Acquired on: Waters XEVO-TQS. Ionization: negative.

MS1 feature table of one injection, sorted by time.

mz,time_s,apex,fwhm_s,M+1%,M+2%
276.992,416,3.7e6,18,-,-
236.587,418,9.1e6,33,-,-
233.258,418,5.3e6,67,-,-
237.100,418,4.9e6,37,-,-
237.164,418,3.9e6,65,-,-
279.105,418,3.2e6,29,-,-
234.154,418,2.8e6,24,-,-
236.780,420,8.6e6,35,-,-
237.036,420,7.2e6,35,-,-
260.023,420,2.9e6,14,-,-
121.898,420,2.7e6,14,-,-
313.361,420,2.6e6,14,-,-
236.844,422,1.1e7,84,-,-
231.081,422,1.0e7,45,-,-
236.972,422,9.3e6,33,-,-
353.379,422,8.9e6,6,-,-
353.251,422,8.8e6,10,-,-
236.716,422,8.7e6,88,-,-
353.059,422,8.3e6,10,-,-
353.315,422,7.8e6,14,-,-
353.187,422,7.7e6,10,-,-
352.995,422,7.6e6,10,-,-
352.931,422,7.5e6,8,-,-
353.123,422,7.1e6,10,-,-
353.443,422,7.1e6,10,-,-
352.867,422,5.8e6,10,-,-
353.507,422,5.2e6,10,-,-
352.803,422,4.8e6,10,-,-
259.959,422,4.5e6,22,-,-
313.297,422,4.0e6,59,-,-
310.480,422,3.4e6,61,-,-
147.322,422,2.4e6,18,-,-
230.312,424,1.0e7,69,-,-
236.523,424,9.0e6,45,-,-
236.651,424,8.8e6,86,-,-
236.908,424,7.8e6,37,-,-
236.267,424,4.7e6,71,-,-
190.867,424,3.7e6,27,-,-
190.931,424,3.6e6,57,-,-
322.838,424,3.3e6,24,-,-
190.995,424,2.9e6,47,-,-
280.898,424,2.5e6,10,-,-
310.416,424,2.3e6,12,-,-
280.834,424,2.1e6,12,-,-
233.194,426,9.3e6,102,-,-
296.585,426,3.3e6,51,-,-
226.278,426,2.0e6,20,-,-
236.395,428,7.5e6,71,-,-
227.175,428,4.5e6,27,-,-
255.157,428,3.8e6,10,-,-
324.246,428,2.8e6,20,-,-
230.248,430,8.4e6,71,-,-
232.169,430,3.9e6,61,-,-
132.273,430,3.1e6,24,-,-
282.819,430,3.0e6,18,-,-
61.891,430,2.6e6,10,-,-
191.187,430,2.3e6,12,-,-
259.767,432,4.0e6,65,-,-
236.203,432,3.5e6,47,-,-
191.059,432,2.8e6,27,-,-
190.739,434,2.9e6,24,-,-
347.617,434,2.7e6,14,-,-
238.957,434,2.3e6,16,-,-
282.883,436,2.6e6,12,-,-
61.827,440,2.9e6,14,-,-
299.403,447,5.4e6,22,-,-
299.339,447,4.6e6,14,-,-
299.275,447,4.1e6,20,-,-
276.352,447,4.0e6,51,-,-
299.211,447,3.3e6,18,-,-
62.147,447,2.6e6,14,-,-
259.319,447,2.6e6,31,-,-
254.068,449,8.9e6,75,-,-
259.511,449,4.0e6,65,-,-
230.184,449,3.8e6,55,-,-
259.447,449,3.5e6,51,-,-
310.416,449,2.8e6,10,-,-
258.231,449,2.6e6,12,-,-
61.763,449,2.3e6,29,-,-
297.994,449,2.3e6,18,-,-
258.038,451,1.1e7,24,-,-
259.895,451,3.8e6,61,-,-
255.157,451,3.7e6,22,-,-
253.492,453,1.1e7,75,-,-
253.556,453,1.1e7,88,-,-
253.364,453,9.8e6,45,-,-
258.167,453,5.7e6,49,-,-
276.992,453,4.9e6,35,-,-
259.831,455,4.0e6,71,-,-
190.867,455,3.4e6,22,-,-
277.056,455,3.0e6,18,-,-
323.094,455,2.8e6,27,-,-
299.787,455,2.7e6,20,-,-
313.425,455,2.7e6,33,-,-
121.898,455,2.6e6,24,-,-
297.738,457,3.2e6,39,-,-
297.930,457,2.8e6,27,-,-
161.666,457,2.4e6,18,-,-
254.197,459,4.4e6,57,-,-
259.959,459,3.6e6,41,-,-
278.593,461,6.1e6,31,-,-
276.480,461,4.4e6,61,-,-
278.849,463,6.7e6,47,-,-
280.898,463,3.7e6,24,-,-
280.514,463,3.4e6,22,-,-
160.257,465,4.0e6,61,-,-
345.504,465,3.9e6,16,-,-
276.224,465,3.7e6,16,-,-
322.646,465,3.5e6,27,-,-
235.243,467,4.8e6,88,-,-
183.182,467,3.6e6,47,-,-
283.203,467,2.7e6,12,-,-
182.606,469,3.5e6,16,-,-
347.489,469,3.4e6,16,-,-
122.154,471,2.4e6,27,-,-
376.813,473,5.3e6,41,-,-
347.873,473,3.6e6,16,-,-
226.278,475,3.9e6,24,-,-
347.553,475,3.2e6,16,-,-
377.390,477,5.8e6,27,-,-
297.802,477,3.5e6,20,-,-
347.937,477,3.5e6,16,-,-
299.467,477,3.4e6,14,-,-
377.198,479,7.1e6,37,-,-
377.006,479,6.2e6,47,-,-
276.864,479,5.6e6,47,-,-
376.749,479,4.8e6,27,-,-
377.582,479,4.2e6,39,-,-
322.453,479,3.9e6,29,-,-
313.361,479,2.9e6,29,-,-
137.011,481,1.1e7,139,-,-
253.428,481,1.1e7,84,-,-
323.286,481,1.0e7,12,-,-
257.206,481,9.8e6,10,-,-
278.721,481,9.8e6,33,-,-
323.094,481,9.5e6,12,-,-
258.102,481,9.3e6,86,-,-
136.435,481,8.9e6,29,-,-
322.902,481,8.5e6,27,-,-
377.326,481,8.3e6,33,-,-
322.774,481,8.2e6,16,-,-
253.300,481,8.0e6,22,-,-
136.371,481,7.8e6,37,-,-
278.657,481,7.8e6,31,-,-
276.800,481,7.7e6,35,-,-
278.529,481,7.5e6,59,-,-
137.204,481,7.4e6,63,-,-
135.282,481,7.1e6,94,-,-
377.134,481,7.1e6,31,-,-
322.966,481,6.9e6,16,-,-
278.785,481,6.7e6,59,-,-
377.262,481,6.5e6,29,-,-
276.928,481,6.4e6,31,-,-
377.454,481,6.3e6,29,-,-
278.913,481,6.2e6,59,-,-
276.608,481,6.1e6,92,-,-
278.977,481,6.0e6,47,-,-
253.236,481,6.0e6,53,-,-
324.246,481,5.9e6,16,-,-
327.192,481,5.9e6,20,-,-
276.544,481,5.8e6,24,-,-
322.710,481,5.6e6,41,-,-
347.809,481,5.6e6,27,-,-
278.337,481,5.4e6,80,-,-
324.310,481,5.1e6,41,-,-
279.041,481,5.0e6,35,-,-
276.416,481,4.9e6,45,-,-
276.352,481,4.8e6,16,-,-
340.574,481,4.7e6,16,-,-
322.838,483,7.0e6,31,-,-
377.518,483,5.9e6,27,-,-
278.401,483,5.6e6,47,-,-
324.374,483,4.6e6,53,-,-
324.502,485,9.1e6,45,-,-
377.070,485,7.6e6,35,-,-
376.942,485,6.7e6,24,-,-
376.877,485,5.5e6,41,-,-
297.738,485,4.9e6,16,-,-
280.642,487,9.0e6,18,-,-
159.361,487,4.9e6,94,-,-
347.681,487,4.6e6,12,-,-
136.307,487,4.1e6,92,-,-
347.553,487,3.6e6,10,-,-
347.617,489,4.6e6,39,-,-
156.287,491,8.2e6,65,-,-
276.480,491,6.1e6,14,-,-
276.672,491,5.9e6,47,-,-
182.862,491,5.8e6,43,-,-
276.736,491,4.4e6,94,-,-
212.831,493,5.1e6,39,-,-
213.087,496,6.4e6,33,-,-
278.465,496,5.8e6,49,-,-
213.215,496,5.7e6,18,-,-
212.703,498,5.2e6,31,-,-
179.404,498,5.0e6,12,-,-
157.312,500,9.1e6,55,-,-
212.959,500,6.2e6,39,-,-
169.479,500,6.1e6,18,-,-
213.151,500,6.0e6,37,-,-
183.118,502,6.1e6,45,-,-
